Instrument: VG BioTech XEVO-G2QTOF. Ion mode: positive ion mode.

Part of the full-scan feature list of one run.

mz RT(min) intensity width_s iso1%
469.273 6.65 1.9e2 5 -
163.034 6.65 1.3e2 2 -
488.297 6.65 3.6e2 5 -
514.318 6.65 3.0e2 3 -
128.950 6.65 2.5e2 2 -
382.139 6.65 1.4e2 4 -
567.227 6.65 1.4e2 4 -
534.224 6.65 3.6e2 5 -
472.271 6.66 1.5e2 2 -
171.097 6.66 2.1e2 1 -
507.207 6.66 2.1e2 3 -
184.989 6.66 2.1e2 2 -
489.233 6.66 1.9e2 3 -
836.429 6.66 1.3e2 1 -
283.167 6.67 5.0e2 2 -
454.277 6.67 2.0e2 3 -
534.333 6.67 1.5e2 2 -
186.959 6.67 1.5e2 7 -
689.194 6.67 1.3e2 2 -
293.215 6.67 1.2e2 1 -
417.239 6.67 2.4e2 2 -
177.055 6.67 1.4e2 1 -
231.051 6.67 1.3e2 2 -
113.016 6.67 1.3e2 5 -
516.334 6.68 2.7e2 2 36
436.252 6.68 2.2e2 2 -
143.041 6.68 1.7e2 3 -
184.984 6.68 4.1e2 1 -
285.183 6.68 3.8e2 2 -
469.251 6.68 3.4e2 3 -
110.020 6.68 3.4e2 1 -
381.133 6.68 3.3e2 3 -
535.218 6.68 1.6e2 2 -
255.173 6.68 1.5e2 1 -
284.175 6.68 1.4e2 4 -
455.276 6.69 1.8e2 3 -
171.136 6.69 1.4e2 1 -
471.280 6.69 3.7e2 3 -
130.967 6.69 1.5e2 5 -
129.127 6.69 1.3e2 4 -
225.148 6.69 1.3e2 2 -
267.176 6.69 5.4e2 3 -
437.264 6.69 3.1e2 1 -
488.280 6.69 2.2e2 5 -
530.325 6.69 1.6e2 5 -
533.325 6.69 1.5e2 1 -
130.051 6.69 1.3e2 2 -
436.258 6.69 1.3e2 2 -
525.233 6.70 2.4e2 3 -
171.102 6.70 2.2e2 2 -
153.125 6.70 1.9e2 2 -
130.964 6.70 1.8e2 7 -
551.244 6.70 4.0e2 2 -
142.124 6.71 1.8e2 3 -
225.177 6.71 1.3e2 1 -
787.329 6.71 4.2e2 2 -
424.300 6.71 4.2e2 4 -
750.386 6.71 3.4e2 3 -
141.982 6.71 1.4e2 4 -
766.400 6.72 5.6e2 4 -
90.504 6.72 2.1e2 2 -
788.347 6.72 1.6e2 2 -
273.220 6.72 1.4e2 2 -
435.260 6.72 2.0e2 3 -
451.250 6.73 2.3e2 2 -
255.213 6.73 1.7e2 4 -
532.333 6.73 4.4e2 5 -
424.286 6.73 4.0e2 4 -
183.136 6.74 1.4e2 5 -
455.282 6.76 3.4e2 5 -
143.039 6.76 1.5e2 8 -
171.137 6.76 1.4e2 3 -
455.271 6.77 3.9e2 5 -
169.976 6.77 2.1e2 3 -
266.166 6.77 1.6e2 4 -
223.991 6.77 1.3e2 5 -
517.227 6.77 3.5e2 5 -
142.122 6.77 1.6e2 4 -
102.014 6.77 1.3e2 4 -
564.359 6.78 2.4e2 2 -
431.214 6.78 3.6e2 5 -
113.015 6.78 2.0e2 4 -
315.197 6.78 1.9e2 2 -
536.305 6.78 1.5e2 2 -
267.181 6.78 4.7e2 4 -
265.159 6.78 4.6e2 8 -
431.228 6.78 3.2e2 4 -
541.222 6.78 1.9e2 4 -
284.171 6.79 2.9e2 3 -
90.505 6.79 2.7e2 13 -
125.096 6.79 1.7e2 2 -
163.038 6.80 2.3e2 8 -
149.133 6.80 1.6e2 8 -
468.250 6.80 3.6e2 4 -
186.983 6.80 1.8e2 3 -
102.012 6.80 1.8e2 11 -
436.257 6.81 2.7e2 4 -
155.083 6.81 2.1e2 4 -
224.156 6.81 2.0e2 4 -
147.930 6.81 2.0e2 11 -
